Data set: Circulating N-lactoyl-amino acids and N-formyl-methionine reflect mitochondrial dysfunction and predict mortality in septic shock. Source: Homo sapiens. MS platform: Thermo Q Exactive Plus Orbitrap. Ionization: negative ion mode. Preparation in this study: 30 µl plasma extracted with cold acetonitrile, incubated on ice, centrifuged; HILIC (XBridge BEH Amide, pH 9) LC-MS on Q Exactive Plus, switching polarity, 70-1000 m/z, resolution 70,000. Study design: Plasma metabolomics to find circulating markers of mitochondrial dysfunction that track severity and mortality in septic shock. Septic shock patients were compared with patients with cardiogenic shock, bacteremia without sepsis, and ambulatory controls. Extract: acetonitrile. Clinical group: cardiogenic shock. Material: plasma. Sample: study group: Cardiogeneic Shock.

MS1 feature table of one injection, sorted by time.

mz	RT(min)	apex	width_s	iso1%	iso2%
178.087	1.46	7.6e5	5	-	-
225.060	1.46	6.7e5	7	-	-
573.452	1.46	5.1e5	7	35	-
283.957	1.46	5.0e5	4	-	-
583.256	1.46	4.7e5	4	-	-
419.207	1.46	4.0e5	4	-	-
321.243	1.46	3.7e5	4	-	-
238.153	1.46	3.1e5	4	-	-
126.017	1.46	2.8e5	16	-	-
136.040	1.46	2.4e5	15	-	-
145.049	1.46	2.0e5	5	-	-
222.158	1.46	2.0e5	7	-	-
444.171	1.46	2.0e5	5	-	-
102.064	1.46	1.9e5	26	-	-
212.174	1.46	1.8e5	4	-	-
501.395	1.46	1.8e5	5	-	-
850.596	1.46	1.8e5	5	-	-
155.061	1.46	1.6e5	6	-	-
475.379	1.46	1.6e5	4	-	-
315.254	1.46	1.5e5	5	-	-
223.134	1.46	1.5e5	5	-	-
432.320	1.46	1.1e5	13	-	-
223.028	1.46	1.0e5	11	-	-
242.985	1.46	7.8e4	36	-	-
291.125	1.47	4.3e5	5	52	-
142.051	1.47	4.2e5	6	-	-
249.113	1.47	3.5e5	5	-	-
329.176	1.47	3.5e5	7	-	-
149.133	1.47	2.8e5	7	-	-
359.186	1.47	2.4e5	6	-	-
338.270	1.47	2.2e5	5	-	-
219.139	1.47	1.5e5	5	-	-
894.621	1.47	1.3e5	6	-	-
866.590	1.49	7.5e5	6	50	-
331.191	1.49	4.8e5	6	22	-
852.613	1.49	3.6e5	6	62	-
309.171	1.49	3.2e5	8	-	-
181.123	1.49	2.9e5	9	-	-
291.196	1.49	2.5e5	7	-	-
257.176	1.49	2.5e5	6	-	-
